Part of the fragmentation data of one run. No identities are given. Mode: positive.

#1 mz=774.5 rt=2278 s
strong (>30%): 774.5 772.5 771.5 360.3 771.6 286.5 399.3 338.2 633.6 771.5 173.1 165.0
medium (5-30%): 479.6 334.3 387.3 772.4 640.4 114.7

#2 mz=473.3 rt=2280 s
strong (>30%): 473.3 473.3 473.3 427.1 471.1 271.0 107.0 417.3 321.1 325.3 204.0 254.1 121.0
medium (5-30%): 363.2 397.3 262.1 423.2 151.0

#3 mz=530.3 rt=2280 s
strong (>30%): 530.3 329.2 528.3 527.8 203.0 367.3 257.0 527.4 335.2 105.7 505.6 518.0 153.1 413.1 488.4 527.3 527.9 240.3

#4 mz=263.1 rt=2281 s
strong (>30%): 261.1 263.1 218.9 261.2 216.1 232.9 263.2 72.0 169.6 157.1 200.8
medium (5-30%): 227.1 207.1 72.3 134.9 91.0 135.5 185.5

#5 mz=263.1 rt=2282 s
strong (>30%): 263.1 148.1 261.1 263.2 122.1 235.1 261.0 198.0 204.1 126.5 207.4 263.1 133.1 263.2 245.0 263.2 249.8 210.2

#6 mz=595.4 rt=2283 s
strong (>30%): 595.4
medium (5-30%): 526.3 200.1 427.8 576.6 465.2 544.3 580.4 595.3 227.0 345.3 303.2 592.4 441.9 158.1 592.6 341.4 539.4

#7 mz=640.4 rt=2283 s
strong (>30%): 572.4 573.4 184.1 513.3 640.4 638.6 201.1 184.9 283.3 319.2 127.1 541.1 313.3 279.1 329.2 595.5 311.3 333.3

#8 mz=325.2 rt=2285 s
strong (>30%): 325.2 325.2
medium (5-30%): 255.1 307.5 323.2 298.3 165.2 200.9 268.2 323.3 122.1 325.3 278.9 274.4 303.1 306.3 84.6
weak (<5%): 285.3

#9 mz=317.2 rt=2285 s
strong (>30%): 317.2 233.1 266.7
medium (5-30%): 97.6 95.0 221.1 276.9 315.2 245.2 231.1 315.1 88.8 55.1 317.3 151.0 232.5 216.1 216.2

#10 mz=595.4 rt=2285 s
strong (>30%): 595.4
medium (5-30%): 526.3 526.3 592.4 593.5 184.1 563.4 147.1 451.4 468.3 131.1 243.2 465.2 576.6 179.1 529.4 186.0 289.2

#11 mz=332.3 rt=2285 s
strong (>30%): 332.3 330.3 330.2 113.1
medium (5-30%): 182.1 230.9 169.9 149.1 332.2 168.0 304.2 330.2 240.3 253.3 62.2 164.5 237.0 235.2

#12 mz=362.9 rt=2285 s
strong (>30%): 227.0 363.3 259.7 363.1 223.2 169.0 160.0 211.1
medium (5-30%): 295.2 97.0 305.1 158.2 336.2 343.5 361.3 360.4 363.2 236.2

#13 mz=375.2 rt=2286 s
strong (>30%): 375.3
medium (5-30%): 373.2 274.2 375.4
weak (<5%): 350.8 373.3 239.7 238.1 283.8 111.1 187.1 263.0 287.2 308.9 222.9 60.4 309.2 332.3

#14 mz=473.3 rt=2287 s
strong (>30%): 473.3 473.3 369.2 226.2 137.0
medium (5-30%): 471.3 473.3 470.8 145.1 110.9 471.1 269.0 344.8 457.4 152.4 271.0 470.2 473.4

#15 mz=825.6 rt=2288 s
strong (>30%): 825.5 184.1
medium (5-30%): 823.5 825.7 123.1 165.1 825.4 184.1 641.6 159.0 185.1 576.3 668.4 350.6 420.9 465.2 822.5 134.2

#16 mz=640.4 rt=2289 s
strong (>30%): 572.4 574.4 513.3 573.4 311.3 578.7 280.8 514.3
medium (5-30%): 640.4 367.3 449.2 362.8 324.8 212.8 355.3 548.8 271.2 626.6

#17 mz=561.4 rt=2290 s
strong (>30%): 561.4 559.4 167.2 376.9 504.3 169.6 353.1 561.3
medium (5-30%): 178.2 264.3 92.9 124.0 375.2 513.3 561.1 418.4 195.0 419.3

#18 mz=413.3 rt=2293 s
strong (>30%): 413.3 189.0
medium (5-30%): 301.2 411.3 297.1 103.7 321.2 410.9 345.2 345.2 177.1 301.1 267.2 287.7 410.8 268.5 352.4 410.0

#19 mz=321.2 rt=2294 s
strong (>30%): 321.2 319.2 321.2 321.3 319.3 80.2 303.2 321.3 219.1 250.1 170.2 225.1 319.2
medium (5-30%): 305.2 273.9 206.0 319.3 221.1

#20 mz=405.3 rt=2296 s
strong (>30%): 402.3 405.2 264.3 403.4 254.7 271.0 356.6 241.1 307.1 349.2 171.1 175.1 188.1 214.0 349.2 402.4 349.2 373.2

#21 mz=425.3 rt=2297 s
strong (>30%): 425.3 422.2 423.3 146.3 425.3 341.2 423.2 422.3 137.1 240.9 309.1 356.3 357.2 120.1 131.2 359.2 361.9 356.9

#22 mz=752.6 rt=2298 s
strong (>30%): 752.6 392.3 133.0 345.7 361.3 166.1 611.6 543.5 164.0 308.3 513.3 615.5 171.1 224.6 660.6 369.2 705.9 734.4

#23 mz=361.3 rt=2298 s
strong (>30%): 301.2 361.3 302.2 302.2 226.9 359.2 119.1 256.3 126.6 342.2 302.2 159.0 63.7 302.2 323.2 343.2 258.9 301.3

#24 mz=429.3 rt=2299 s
strong (>30%): 429.3 227.0 429.4 427.2
medium (5-30%): 170.6 159.0 268.2 330.4 203.1 294.9 352.5 361.3 412.3 359.3 111.1 120.1 413.2 415.3

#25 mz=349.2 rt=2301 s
strong (>30%): 349.2 72.2 307.2 135.7 349.1 304.2
medium (5-30%): 347.2 349.2 334.1 349.3 278.2 299.1 349.5 314.3 306.3 331.1 345.9 347.6

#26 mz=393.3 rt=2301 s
strong (>30%): 149.0 149.0 393.3 393.2 113.1 327.2 167.0 187.1 296.7 166.1 391.2 159.1 391.2 277.5 329.3
medium (5-30%): 141.1 367.2 168.0

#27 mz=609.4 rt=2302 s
strong (>30%): 609.4 606.4 544.0
medium (5-30%): 86.1 540.2 69.7 243.1 227.0 350.9 135.0 320.9 467.4 175.0 283.3 561.2 142.1 312.3 549.4

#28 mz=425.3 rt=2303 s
strong (>30%): 425.3
medium (5-30%): 425.2 304.2 394.5 286.0 260.2 359.3 239.1 215.1 272.1 344.8 422.3 171.3 240.9 116.6 295.2 149.0 328.2

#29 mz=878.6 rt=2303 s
strong (>30%): 878.6 810.6 147.0
medium (5-30%): 297.3 605.5 627.5 752.6 875.5 751.5 875.6 561.7 708.3 807.4 811.6 878.7 227.0 609.9 407.0

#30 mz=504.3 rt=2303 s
strong (>30%): 367.3 504.3 461.3 379.2 467.8 343.7 167.1 458.8 278.1 435.4 502.4 445.3 63.3 341.3 435.3 486.2 501.2 239.8

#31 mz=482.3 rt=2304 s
strong (>30%): 482.3 341.3 189.0
medium (5-30%): 482.0 249.2 141.0 482.7 200.0 342.3 283.3 482.2 480.3 413.3 285.3 466.3 219.2 267.9 480.5

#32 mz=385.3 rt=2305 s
strong (>30%): 385.3
medium (5-30%): 184.1 186.0 144.1 300.1 383.3 254.2 247.2 222.6 129.1 228.2 323.2 287.2 169.1 369.3 383.3 117.1 175.1

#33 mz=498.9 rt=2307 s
strong (>30%): 227.0 499.2 426.3 495.8 497.3 190.1 362.9 312.3 95.1 149.1 462.9 294.9 116.1 210.6 496.3 498.8 228.0 496.3

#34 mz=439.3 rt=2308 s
strong (>30%): 439.3 437.2 439.3 169.0 403.3 436.3 257.2 371.2 437.3 357.1
medium (5-30%): 393.3 403.3 163.1 382.3 150.0 372.3 222.9 209.9

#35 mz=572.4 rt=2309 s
strong (>30%): 572.4 572.4 513.3
medium (5-30%): 476.2 570.4 569.4 540.4 204.2 235.5 465.0 569.9 105.1 147.0 380.2 569.3 183.2 342.2 570.4

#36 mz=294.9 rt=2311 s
strong (>30%): 227.0 159.0 111.1
medium (5-30%): 69.4 231.1 159.0 289.6 277.2 295.2 217.4 235.1 293.2 293.2 123.1 293.1 219.2 237.9
weak (<5%): 159.7

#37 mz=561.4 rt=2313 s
strong (>30%): 561.4 559.4 561.3
medium (5-30%): 425.3 473.7 324.9 446.9 173.1 561.5 312.9 322.3 492.2 195.1 354.1 496.2 425.3 558.4 89.4

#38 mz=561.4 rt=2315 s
strong (>30%): 561.4 559.4
medium (5-30%): 516.7 207.1 141.1 222.9 286.2 559.5 48.0 485.3 558.6 559.3 559.4 291.2 295.0 355.2 465.2 212.0

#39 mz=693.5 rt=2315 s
strong (>30%): 693.5 311.3 184.1 312.3 572.4 690.6 538.3 477.5 153.1 256.9
medium (5-30%): 394.3 446.4 693.4 244.2 485.3 639.8 693.6 691.5

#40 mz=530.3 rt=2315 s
strong (>30%): 527.4 530.3 528.4
medium (5-30%): 166.1 151.0 206.4 114.0 249.1 462.2 497.3 227.0 300.1 319.2 364.9 528.4 530.5 121.0 251.1

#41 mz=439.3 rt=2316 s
strong (>30%): 439.3 437.2 359.0 325.2 368.3 229.5 329.3 371.2 147.1 437.3 432.7
medium (5-30%): 392.3 371.2 343.2 109.1 436.8 301.0 197.2

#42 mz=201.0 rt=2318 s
strong (>30%): 199.0 201.0 151.0 149.0 161.0 179.0 133.0 159.0 180.0 82.6 157.1 169.1 189.0 148.0 201.0 102.6 152.0 201.2

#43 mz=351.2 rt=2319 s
strong (>30%): 351.3 349.2 123.4 252.2 135.1 351.3 192.2 333.3 250.9 221.2 295.3 225.7 275.9 346.0 99.1 331.3
medium (5-30%): 172.1 71.6

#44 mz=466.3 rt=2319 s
strong (>30%): 466.3 294.3 466.3 313.3 463.3 464.3 449.3 448.3 466.3 374.9 155.0 464.6 466.4 399.3 137.1 223.0 266.0 445.9

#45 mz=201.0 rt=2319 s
strong (>30%): 149.0 151.0 159.0 201.0 199.0 150.0 198.5 201.1 87.8 139.6 189.0 201.1 165.5 179.6 123.8 190.0 171.1 59.6

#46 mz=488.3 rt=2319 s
strong (>30%): 488.3 351.2 445.3 316.2 396.3 177.0 485.4 428.4 114.0 423.2 131.7 233.2 427.3 486.3 488.1 172.1 241.2 373.2

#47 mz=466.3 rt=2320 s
strong (>30%): 466.3 463.3 294.3 295.3 75.3
medium (5-30%): 236.2 99.0 399.2 97.1 68.7 142.0 266.0 450.3 312.3 464.5 227.0 342.2 125.1

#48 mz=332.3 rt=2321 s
strong (>30%): 332.3 330.2 219.2 149.1
medium (5-30%): 181.3 241.3 240.3 241.1 220.2 87.3 235.1 237.2 313.2 328.1 238.2 312.3 267.0 332.3

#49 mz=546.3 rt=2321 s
strong (>30%): 546.3 170.0 339.0 544.4 543.4 546.4 141.1 267.1 287.6 546.4 296.3 184.1 394.2 544.4 209.0 345.2 496.7 103.8

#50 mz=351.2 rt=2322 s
strong (>30%): 351.2
medium (5-30%): 91.0 349.2 200.3 97.0 165.1 165.1 349.3 351.3 209.4 150.1 289.2 251.1 295.1 331.3 111.4 170.0 317.3

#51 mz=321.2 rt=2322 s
strong (>30%): 321.2
medium (5-30%): 46.3 318.2 319.2 319.1 263.1 226.0 241.2 262.2 275.2 319.2 168.1 321.2 259.1 321.1 80.7 135.1 200.0

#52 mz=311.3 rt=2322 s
strong (>30%): 309.1 309.2 311.3 311.2 309.2 219.1
medium (5-30%): 214.1 95.1 232.2 237.1 309.8 148.1
weak (<5%): 179.5

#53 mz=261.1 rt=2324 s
strong (>30%): 261.1 244.1 256.3
medium (5-30%): 259.1 150.1 241.3 261.2 176.1 259.0 261.4 117.1 232.4 247.1

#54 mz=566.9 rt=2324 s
strong (>30%): 565.4 159.0
medium (5-30%): 226.9 563.4 532.4 300.3 281.3 367.1 498.9 563.3 564.3 171.0 564.6 560.9 76.3 465.2 563.3 564.9

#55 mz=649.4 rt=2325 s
strong (>30%): 649.4
medium (5-30%): 184.1 227.0 649.4 397.2 262.5 647.0 449.2 325.3 647.4 299.1 614.9 216.1 321.2 351.3 179.4 264.3 280.3

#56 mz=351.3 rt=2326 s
strong (>30%): 351.2
medium (5-30%): 153.8 173.5 209.1 313.3 239.0 97.6 211.3 351.4 351.3 112.6 190.0 208.4 349.3 335.3 223.1 315.2 253.3

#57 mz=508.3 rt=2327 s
strong (>30%): 184.1 381.3 508.4 508.4 105.1 506.4 377.2 186.0 156.0 506.3 104.1 438.3 368.3 399.3 447.3 508.6 116.1 367.3

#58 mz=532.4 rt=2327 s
strong (>30%): 532.4 425.3 530.4 510.0 529.4 275.0 171.1 125.1 295.5 474.3 148.0 499.3 320.1 487.3 487.8 532.5 445.3 446.3

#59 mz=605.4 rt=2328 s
strong (>30%): 605.4 603.4
medium (5-30%): 605.5 280.1 393.2 583.0 133.0 298.1 343.9 401.9 570.9 97.1 185.1 533.2 74.2 423.2 147.1 425.3

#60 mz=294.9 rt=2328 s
strong (>30%): 159.0 279.3 205.1 281.1 295.2
medium (5-30%): 226.9 295.2 230.1 293.2 222.1 295.2 195.1 228.1 92.2 295.1 293.2

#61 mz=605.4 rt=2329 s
strong (>30%): 605.4 603.4
medium (5-30%): 121.1 582.7 311.9 602.8 226.9 402.0 570.4 379.6 583.9 262.4 561.4 175.1 602.8 603.5 274.9 470.0

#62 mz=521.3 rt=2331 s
strong (>30%): 521.3 519.3 518.4 355.3 104.1 184.1 499.0
medium (5-30%): 227.0 269.1 461.3 457.2 127.7 257.1 382.2 503.3 238.1 339.9 519.8

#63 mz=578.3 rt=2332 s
strong (>30%): 576.4 510.3 449.2 511.3 575.4 451.2 296.9 506.4 184.1 397.4 575.8 575.5 146.1 168.0 450.3 513.3 58.0 125.0

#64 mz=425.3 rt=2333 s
strong (>30%): 425.3 222.9 425.3
medium (5-30%): 423.5 267.0 55.2 177.2 260.0 423.3 422.4 423.3 218.6 356.3 215.1 225.1 395.3 101.2 149.0

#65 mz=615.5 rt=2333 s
strong (>30%): 615.5
medium (5-30%): 613.4 615.4 613.4 524.3 584.9 604.5 556.3 564.4 582.9 543.6 577.8 612.4 393.2 159.1 356.1 498.8 104.1

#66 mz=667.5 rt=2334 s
strong (>30%): 667.4 665.4 554.0 667.5 325.2 532.4 227.0 665.5 667.7 135.0 597.3 432.9 539.3 602.4 263.1 665.9 489.4 265.3

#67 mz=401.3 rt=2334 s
strong (>30%): 401.3
medium (5-30%): 279.3 399.3 124.1 184.1 157.1 273.2 188.2 91.0 284.3 311.3 137.0 128.0 362.3 401.3 146.4 161.1 207.2

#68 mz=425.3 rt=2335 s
strong (>30%): 425.3 425.3 355.3 377.3 244.1 308.9 222.9 377.9 423.3
medium (5-30%): 240.9 386.2 425.2 149.0 359.2 361.2 255.1 422.1 423.2

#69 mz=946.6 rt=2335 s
strong (>30%): 811.6 810.6 751.5 753.5 812.6 946.6 564.2 579.5 943.6 446.9 882.7 605.6 752.5 147.0 499.3 628.5 271.0 455.3

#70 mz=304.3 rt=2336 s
strong (>30%): 304.3 212.2
medium (5-30%): 302.1 153.0 170.4 49.4 186.6 295.8 104.0 261.2 262.2 166.1 238.0 289.2 91.1 207.0 263.8 276.2

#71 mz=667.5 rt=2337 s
strong (>30%): 665.4 473.3 311.3 489.4 638.5 601.4 667.5 137.0 311.2 665.5 340.1 123.1 379.3 227.0 399.2 664.4 643.8 664.5

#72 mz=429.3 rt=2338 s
strong (>30%): 429.3 227.0
medium (5-30%): 147.0 304.6 201.2 228.0 245.2 125.1 427.2 375.2 383.3 411.2 329.1 127.0 159.0 278.5 402.2 427.3

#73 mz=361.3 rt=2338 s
strong (>30%): 227.0 159.0 361.3 342.3 293.2 95.1 88.0 90.5 266.3 285.3 147.1 342.4 149.0 187.1 344.2 296.2 215.2
medium (5-30%): 136.1

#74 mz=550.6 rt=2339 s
strong (>30%): 550.6 548.3
medium (5-30%): 548.8 550.4 184.1 296.3 397.2 262.2 496.1 501.8 547.4 369.2 491.3 547.7 509.4 548.6 247.1 186.1

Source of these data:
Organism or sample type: Mus musculus
MS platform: maXis
Material: intestine
Project: Autism MIA mouse model 20140808
Keywords: proteomics
Accession: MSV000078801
